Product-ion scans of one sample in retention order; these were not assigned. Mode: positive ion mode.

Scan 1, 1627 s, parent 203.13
strong (>30%): 185.0210
medium (5-30%): 161.8997 182.1504 171.0049 161.2055 147.0338 121.0423 186.0592 133.0228
weak (<5%): 134.8816 175.0370 149.0652 163.1222 173.9949 116.0747 188.1125 82.9270

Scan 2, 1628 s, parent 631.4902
strong (>30%): 319.1833 375.2416 613.1487
medium (5-30%): 587.2328 571.4304 253.1025 546.5802 573.1262 585.4329 569.4564 582.1221 562.9397 523.3907 614.2316 600.4835 588.8757 517.4163 367.0105 543.9656 531.2195 427.0621 464.9219

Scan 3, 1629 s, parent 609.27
strong (>30%): 591.2021
medium (5-30%): 531.2507 549.4338 592.4059 559.2195
weak (<5%): 527.4241 548.3466 573.3422 489.1235 563.4118 591.7449 536.0668 526.3892 522.9317 447.3628 565.4773 550.1918 515.3660 493.2959 521.2910

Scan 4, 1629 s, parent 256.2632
strong (>30%): 101.9343 87.9132 115.9905
medium (5-30%): 172.1317 130.0594 158.0680 117.1231 144.1203 200.1831 186.1258 102.9995 97.0061 173.1910 238.9834 88.9605 149.0836 108.9814 215.8076 83.0104 94.9621 229.1991 85.9658

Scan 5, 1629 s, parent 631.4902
strong (>30%): 319.1271 375.2245 614.2413
medium (5-30%): 320.2919 572.3472 478.5464 538.3691 613.6707 588.3458 564.8131 614.9832 280.2389 495.2000 574.1036 484.4407 449.1502 394.2474 333.0237 573.0806 454.3691 511.3439 353.4070

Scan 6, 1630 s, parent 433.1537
strong (>30%): 415.2163 391.2841 409.0409 414.3601 392.2121
medium (5-30%): 365.0331 387.0848 293.1256 413.8280 397.2021 266.1705 416.3229 374.4196 309.1252 373.4124 299.2573 336.2249 400.2052 319.3614 310.3018 196.0032 388.9513

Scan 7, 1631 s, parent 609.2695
strong (>30%): 592.1805 591.2319
medium (5-30%): 549.3246 531.2125 532.3657 550.2932
weak (<5%): 560.3456 593.5062 528.2734 429.4095 355.0150 559.5056 525.3002 537.1776 541.3801 503.2319 577.1243 552.3873 348.1708 538.4946 493.2198 384.4109

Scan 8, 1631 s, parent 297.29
strong (>30%): 279.1367 265.0883
medium (5-30%): 269.2086 247.2580 255.1835 256.0340 177.1468 257.0362 228.0896 280.2382 252.2870 124.9474 148.8190 207.1398 121.0264 237.0016 137.1470 261.2246 91.0324 185.0830 282.1241 217.2308

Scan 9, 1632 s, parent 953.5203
strong (>30%): 679.3209
medium (5-30%): 677.4360 517.4009 651.3663
weak (<5%): 791.6743 893.5205 515.1261 676.9161 653.5518 935.6121 680.2440 405.0473 919.1086 818.2889 866.1783 892.6480

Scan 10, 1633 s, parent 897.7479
strong (>30%): 641.6635 615.4079
medium (5-30%): 599.7328 319.2137 613.5813 880.1298 321.3121 598.3476 640.9940 837.2314 320.7351 715.1328 762.1018 293.1908 730.5473 614.6349 781.4053 626.0090 632.1010
weak (<5%): 862.0693 750.1465 639.5696

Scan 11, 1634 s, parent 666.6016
strong (>30%): 607.3746 649.2312
medium (5-30%): 531.0120 547.5121 598.8424 631.2939 507.0565 550.9900 600.4288 608.5938 348.9106 356.7563 649.7978 395.7003 605.5822 304.3493 629.1139 383.4116 265.2195 324.9775 286.8988 259.3072

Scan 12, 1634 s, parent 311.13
strong (>30%): 142.8601
medium (5-30%): 242.9394 293.2051 228.2625 148.9933
weak (<5%): 229.2391 296.2044 108.9811 134.9845 261.1265 174.9516 283.1393 170.2196 211.1258 227.0694 197.2135 186.9902 205.0117 147.0367 282.2166 184.1470 267.8643

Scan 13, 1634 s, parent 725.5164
strong (>30%): 497.3293 469.3280
medium (5-30%): 665.1881 707.3743 605.4552
weak (<5%): 657.3947 301.1619 599.3384 553.2387 588.9805 431.0342 622.9930 663.5563 533.5520 679.9664 425.2571 686.9094 689.1962 664.2904 643.6232 646.0419 519.3913

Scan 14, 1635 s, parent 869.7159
strong (>30%): 809.4985 613.5002 834.5715 749.7234 851.4152 553.5757 841.4354 732.5175
medium (5-30%): 319.3808 349.3474 445.3470 670.0594 733.1656 812.7034 699.6678 451.4224 522.1472 529.0332 317.1514 748.9243 757.8406 493.1191

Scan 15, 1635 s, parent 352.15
strong (>30%): 270.2725 310.8513 310.3354 260.3258 324.2845
medium (5-30%): 335.2265 282.2397 196.9908 301.2023 246.1179 279.3503 223.0829 231.2430 242.1743 252.0768 237.1382 234.1281 268.2589 222.1987 293.3127 318.2223 226.1223

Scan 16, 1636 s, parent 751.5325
strong (>30%): 495.3146 497.2682 691.4825
medium (5-30%): 469.1688 631.4482 523.0889 682.6230 614.7690 716.0921 649.1379 616.2352 487.0564 240.8667
weak (<5%): 637.4008 323.2567 537.5854 628.2817 447.0355 632.9071 605.4146 624.8510 704.6322

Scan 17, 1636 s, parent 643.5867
strong (>30%): 627.3399 626.5233 609.0498 586.4014 383.3967 357.1400 508.4763 616.4072 557.7107 562.5236 351.3267 493.4040 599.1977
medium (5-30%): 311.1352 550.3940 258.1525 531.2204 476.9635 415.0955 609.5759 558.2610 567.1509

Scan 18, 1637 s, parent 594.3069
strong (>30%): 512.2651 576.4033 577.0969
medium (5-30%): 533.3884 473.4545 513.4871 489.3843 534.5508 464.1765 347.1845 469.2745 575.1474 461.5620 285.1521 535.2463 537.1095 415.4642 459.1399 550.3770 511.5124 401.2197 355.1395

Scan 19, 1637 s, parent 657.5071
strong (>30%): 319.2762 599.1431 375.2886
medium (5-30%): 639.4210 600.1495 507.3465 517.4007 588.9731 311.0531 621.0847 597.2550 565.0588 372.1473 369.1479 573.3751 383.2268 379.3425 320.0910 489.9997 419.0273 399.4641 622.4670

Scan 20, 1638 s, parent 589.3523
strong (>30%): 571.2437 411.0067 452.8357 545.0631 506.3690 553.6570 422.3636 557.1909
medium (5-30%): 520.9640 301.1302 307.3622 349.4066 420.3164 390.7071 490.2289 543.5197 311.1891 363.3239 319.3177 508.5068 468.4673 483.1547

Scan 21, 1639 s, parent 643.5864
strong (>30%): 625.4467 586.0414 583.2866 575.3809 506.6803 508.1991 434.2502 552.4714 439.3885 561.3632 353.3264 607.3940
medium (5-30%): 597.1390 517.2359 624.6494 355.3776 479.9203 587.1369 478.3670 345.0973 596.4993 496.9622

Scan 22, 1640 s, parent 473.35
strong (>30%): 431.2704 413.2682
medium (5-30%): 295.2751 455.3592 135.1318 454.7693 456.2565
weak (<5%): 392.3140 239.1432 405.0461 429.0778 414.4309 453.8618 417.0939 315.3350 277.0959 451.8297 372.4233 445.4640 376.1103 345.2215 357.2045

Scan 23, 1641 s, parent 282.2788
strong (>30%): 266.2006 248.1900 265.2670 247.2393
medium (5-30%): 134.9646 149.0554 163.1374 177.1117 170.0659
weak (<5%): 94.9560 108.9980 192.1717 191.2086 150.1398 212.0582 227.1629 156.0106 198.1545 151.0611 178.0487 164.0571 136.0504

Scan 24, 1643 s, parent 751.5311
strong (>30%): 495.3183 496.1866 497.3497 498.3812
medium (5-30%): 469.3056 692.4037 523.2172 616.7062 496.8260 632.2878
weak (<5%): 684.1909 631.6525 470.5438 458.1775 424.4066 471.2856 638.8989 632.8111 255.1470 365.3441 734.3182 285.3037

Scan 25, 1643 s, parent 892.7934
strong (>30%): 833.3505 892.8058
medium (5-30%): 733.1094 789.3896 573.3729 834.8184 749.3700 875.0051 696.9821 721.5029 724.2819 577.3339 619.5524 813.8489 637.4940 857.5892 824.5735 688.9011 772.8415
weak (<5%): 521.1199 839.8732 774.5048

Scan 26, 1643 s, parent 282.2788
strong (>30%): 267.1899 249.2260
medium (5-30%): 266.1674 248.2127 247.2173 150.1369 136.9201 149.0699
weak (<5%): 163.1238 109.9738 94.9525 151.0127 199.0871 185.2247 171.1838 164.1461 165.1538 136.0558 138.0772 184.1782 114.0171 138.9488

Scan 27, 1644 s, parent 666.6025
strong (>30%): 607.2919 606.2567 608.0345
medium (5-30%): 648.3957 577.1388 649.5679 649.0617 547.2515 227.0165 462.8989 530.6031 377.9616 304.1161 514.9261 315.2648 411.1236 463.9814 608.7086 429.5030 498.9735 453.0719 507.2856

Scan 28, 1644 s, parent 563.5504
strong (>30%): 282.2234
medium (5-30%): 546.1851 545.2319 503.1240 494.7652
weak (<5%): 548.2065 437.2841 435.3667 426.9783 353.2726 396.2148 443.4967 247.2743 504.5539 520.7171 504.0100 535.3410 463.2237 481.5577 553.7803 516.7717 506.9627

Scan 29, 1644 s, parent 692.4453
strong (>30%): 411.2333
medium (5-30%): 368.9971 631.4597 673.5563 674.5218
weak (<5%): 624.8823 556.7653 525.4287 327.2645 420.8451 648.5070 675.5204 632.1342 656.5421 624.2314 438.1201 632.6528 456.2179 564.5377 650.4323 610.3928 559.3527

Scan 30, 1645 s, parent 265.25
strong (>30%): 247.2008
medium (5-30%): 135.0329 149.0344 94.9666 163.1269 108.9817 120.9846 151.0095 136.9811 96.9897 176.9560 110.9198
weak (<5%): 123.0708 80.9829 209.2001 195.0615 92.9871 219.1141 183.1134 139.0806 165.0569 106.9388

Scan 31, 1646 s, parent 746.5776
strong (>30%): 687.3646
medium (5-30%): 568.6053 665.7089 469.3004 491.5844 611.5065 382.3011 491.0366 407.9529 688.5015 712.3260 567.2330 729.5859 570.2448 549.6602 631.6511 477.1370 700.8267 729.0475 464.9616 701.6472 646.0786

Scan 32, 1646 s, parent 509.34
strong (>30%): 491.3589 197.0989 509.3423
medium (5-30%): 252.9897 313.3708 449.2149 441.9971 342.3605 492.2372 440.8239 500.2966 467.2201 403.3727 304.9887 490.4996 219.1437 203.2382 462.9800 388.9054 271.1998 166.9827 453.1734

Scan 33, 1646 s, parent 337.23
strong (>30%): 319.3301 287.1994 254.2434
medium (5-30%): 318.7543 295.3342 229.1562 281.0775 268.9748 285.2354 267.2464 101.0503 296.2930 310.2449 277.1444 291.2234 280.1146 309.0654 121.1457 301.1635 237.0675 187.8169 196.8596

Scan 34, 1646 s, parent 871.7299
strong (>30%): 614.4404 734.6479 613.2852 615.4951 319.2110
medium (5-30%): 582.8316 853.4346 744.8166 751.6738 599.8471 747.4064 461.2350 704.2993 836.6824 579.2258 583.4140 437.3084 321.2422 588.5102 751.1601 803.1193 405.2886

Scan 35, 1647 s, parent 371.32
strong (>30%): 258.9351 146.8868 128.9148
medium (5-30%): 240.8877 371.3216 311.1739 329.1533 110.9442 353.1188 354.0617 354.9169 234.8061 290.3312 315.3246
weak (<5%): 351.2598 303.1784 313.2350 109.0631 273.3404 145.0586 220.1348 229.2320

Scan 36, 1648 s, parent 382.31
strong (>30%): 300.2399
medium (5-30%): 159.0912 173.1142
weak (<5%): 341.3374 184.9687 255.2253 116.9751 133.0436 223.0833 336.2438 364.3629 282.3286 215.2026 143.0426 298.3217 131.0036 213.1487 253.2697 365.2484 160.0938 199.2446 258.2184

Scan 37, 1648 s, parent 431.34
strong (>30%): 413.2287 362.6893 294.8277
medium (5-30%): 226.9506 312.9796 157.1408 275.2907 389.3792 390.3722
weak (<5%): 265.2554 305.1575 363.3946 371.4559 264.1993 333.2318 373.3350 403.2848 396.2015 404.2023 391.1329 414.1537 375.4360

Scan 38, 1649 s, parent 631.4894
strong (>30%): 319.2002 375.2985 631.4918
medium (5-30%): 571.3580 343.0321 613.2006 495.1419 427.9466 313.1692 595.2468 554.3167 543.3414 494.1291 453.4557 475.1172 325.2276 488.2985 513.4026
weak (<5%): 573.2770 238.7410 279.7081 549.9023

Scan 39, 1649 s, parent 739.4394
strong (>30%): 489.2641 491.3144
weak (<5%): 721.3533 679.2168 693.5545 720.7345 490.4816 707.6033 712.0660 445.3842 684.9915 621.3189 670.7885 616.3862 640.2304 619.4534

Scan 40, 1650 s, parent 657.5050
strong (>30%): 375.3369 319.1417 320.2578 640.4749 599.3758 600.5274
medium (5-30%): 657.5132 376.2881 641.4385 353.3352 351.3439 308.3447 589.5879 615.1905 277.9683 627.1602 357.3908 531.5263 601.1814 639.9076 488.8894 598.0886

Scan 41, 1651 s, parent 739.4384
strong (>30%): 489.2805 490.2853 491.1670
medium (5-30%): 492.2439 604.5634
weak (<5%): 305.2083 680.3457 722.3503 556.3127 593.3075 628.4788 430.1630 499.8856 694.1328 721.5587 708.1165 511.0688 658.2565 273.0364 492.9036 243.0593 517.6230

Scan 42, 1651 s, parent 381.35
strong (>30%): 311.1679 313.1274 160.9951 243.0971 159.1906 363.2593 297.2245 229.0524 300.3118 201.1164 271.2585 146.9899 245.0640 217.1647 325.2247 212.8271 285.2465 187.2203
medium (5-30%): 257.1218 173.2109 299.2588 121.0298

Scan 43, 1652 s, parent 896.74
strong (>30%): 639.5407 613.6067 319.2437
medium (5-30%): 599.6173 638.8704 836.5459 828.7127 860.4280
weak (<5%): 828.1096 804.2193 640.3444 674.4091 835.8376 577.7211 597.3928 877.8321 611.5575

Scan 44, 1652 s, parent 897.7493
strong (>30%): 641.5947 615.4914 613.5668
medium (5-30%): 319.2144 599.6693 642.5639 321.3106 640.3763 880.6309 641.0465 771.9009 694.8627 601.2563
weak (<5%): 824.7131 585.2204 782.3961 602.2750 762.5066 320.1147 676.2214 616.4304 577.1908

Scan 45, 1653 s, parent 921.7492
strong (>30%): 863.4600 640.5651 639.4979 803.3625
medium (5-30%): 786.2443 743.3079 623.3259 854.5051 650.7914 893.4044 877.0881 905.7560 776.6509 625.5568 515.6196 638.7681 904.6993 347.2803
weak (<5%): 672.2446 751.2379 840.4464 607.7593

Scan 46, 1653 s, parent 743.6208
strong (>30%): 725.6227 683.5339 663.4730 674.8388 707.4393 506.0122 606.8890 541.4542 505.0140 641.8332 480.8406 437.2495 727.9543 552.7245
medium (5-30%): 599.2725 687.4858 449.1228 616.4890 470.7130 433.0474 611.5061 661.3381

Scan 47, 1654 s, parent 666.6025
strong (>30%): 607.3105 599.0133 621.3529
medium (5-30%): 530.7900 608.3892 623.2906 649.4075 500.0318 650.3242 505.4741 585.4699 491.1018 595.3846 443.7387 635.3879 472.3320 314.3455 564.8500 411.0974 630.6534 198.9118 632.5681

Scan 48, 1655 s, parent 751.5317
strong (>30%): 496.2936 497.3320 498.2961 495.3058 693.3241 499.4447
medium (5-30%): 685.3983
weak (<5%): 633.3088 573.4686 312.2263 691.2710 548.4728 470.1810 563.3271 480.8023 616.6958 381.4565 380.4197 562.3874 590.5602 707.0828 503.3616

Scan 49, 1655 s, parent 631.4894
strong (>30%): 319.1591 375.1656
medium (5-30%): 631.4863 320.1857 308.3262 615.2383 376.3279 555.0042 469.2401 572.3646 353.0261 494.8891 563.5430 600.2855 367.0569 596.9513 614.6614
weak (<5%): 594.2608 587.2904 280.3279 313.3011 463.1929

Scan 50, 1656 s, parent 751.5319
strong (>30%): 495.2161 497.2472
medium (5-30%): 691.2527
weak (<5%): 523.4180 469.2252 733.5445

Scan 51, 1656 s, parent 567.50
strong (>30%): 430.7698 549.3951
medium (5-30%): 498.7075 313.2597 311.1777 227.0246 391.1852 538.1285 362.8728 550.2114 237.1860 548.5453 431.8705 507.1689
weak (<5%): 486.0562 406.1543 399.3167 462.5282 399.9794 521.6130 385.3300 531.0549

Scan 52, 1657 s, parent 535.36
strong (>30%): 517.4542 475.1317 518.0582 417.0235 473.3941 467.0169 418.5077
medium (5-30%): 367.9300 197.0415 419.2362 489.2445 232.2732 319.0826 253.2587 465.3301 415.3768 516.6603 376.9648 395.0583 478.4353 453.7626 472.3497

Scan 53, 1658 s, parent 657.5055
strong (>30%): 319.1843 375.2779
medium (5-30%): 657.5115 600.3292 589.7595 599.3613 640.4590 638.4538
weak (<5%): 639.6194 597.4747 575.0270 584.5035 621.5643 577.9947 437.2325 638.9907 579.0517 376.2880 304.3139 520.6277 629.2823 383.2851

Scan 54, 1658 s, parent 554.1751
strong (>30%): 493.4143 370.9986 535.2596 536.8263 494.3864
medium (5-30%): 536.0977 391.1942 509.3426 537.4551 497.4270 485.9440 482.3707 456.5282 512.3302 355.0999 396.4192 521.5952 519.0704 387.3442 427.0132 491.3942 439.9217

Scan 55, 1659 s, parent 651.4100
strong (>30%): 491.4289 477.3463 395.2480 591.3604 633.3503 582.6888
medium (5-30%): 446.3303 505.3586 369.1260 562.7635 567.3135 525.8525 619.6226 635.7850 569.3041 634.1496 531.2859 607.3887 511.4120 249.9987 455.4323 605.2830

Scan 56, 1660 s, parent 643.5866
strong (>30%): 625.2097 626.5208
medium (5-30%): 583.4978 506.9662 625.8986 611.0261 584.7940 283.1932 466.1983 503.1658 465.3319 247.0592 477.4780 382.4289 349.0057 524.2216 362.0830 574.9722 545.2295 516.4193 261.2112 422.9829

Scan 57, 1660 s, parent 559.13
strong (>30%): 540.2526 422.8128 499.0757 501.3899 541.3489 499.5996 523.1758 281.2767 490.8648 481.1144 354.9558 526.4235 515.3696 401.0891
medium (5-30%): 331.2225 263.3176 505.4092 391.0781 381.3988 396.0336 503.3769 433.1393

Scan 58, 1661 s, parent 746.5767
strong (>30%): 313.2453 567.2611 311.3036 549.2167 728.5334 489.3892 711.5101
medium (5-30%): 669.6212 566.6451 669.0850 351.4263 744.7120 562.3430 687.3510 549.8572 686.4343 710.8217 626.5719 702.5784 369.2585 701.1876 609.5594

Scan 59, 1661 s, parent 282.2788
strong (>30%): 266.2011 248.2641 265.2005 247.2038
medium (5-30%): 149.0925 135.0858 163.0960 177.0867 128.0606 150.0396 94.9387 164.0945
weak (<5%): 184.1310 110.9394 155.9970 136.0310 198.0603 191.1054 226.1340 227.2056 212.1955 151.0828

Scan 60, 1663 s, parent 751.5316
strong (>30%): 495.2129 496.2938 497.2567 498.3412
weak (<5%): 692.4534 469.2518 632.4327 734.5771

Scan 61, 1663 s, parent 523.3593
strong (>30%): 211.0736 267.0012 505.3139
medium (5-30%): 463.2012 487.4612 357.8096 506.1274 514.3124 212.0641 455.2569 504.8119 354.8948 245.2300 479.3553 312.9926 464.3808
weak (<5%): 477.0559 440.4440 495.4186 504.0768 265.1964 229.1249

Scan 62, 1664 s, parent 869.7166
strong (>30%): 613.4603
medium (5-30%): 319.2275 369.1624
weak (<5%): 734.1074 810.5071 614.6852 852.6117 513.3290 489.0697 762.2130 615.6822 843.3513 570.4022 605.4993 782.4965 796.3272 666.7622 761.5970 690.4021 703.5755 585.3649 754.3316

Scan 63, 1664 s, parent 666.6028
strong (>30%): 607.3008 547.3590 606.4197 648.5106 465.1410 507.2814 354.0145 495.2752
medium (5-30%): 397.3076 605.3610 453.2717 649.1959 330.8664 530.5845 305.3069 634.8717 497.9665 443.2137 478.5049 333.4151 631.4291 556.0941

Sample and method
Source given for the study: sea water
Mass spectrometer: TSQ Vantage (Thermo Scientific)
Material: surface seawater
Method: reverse phase LC, TSQ Vantage SRM, ESI
Setting: coastal bay, surface water
Study: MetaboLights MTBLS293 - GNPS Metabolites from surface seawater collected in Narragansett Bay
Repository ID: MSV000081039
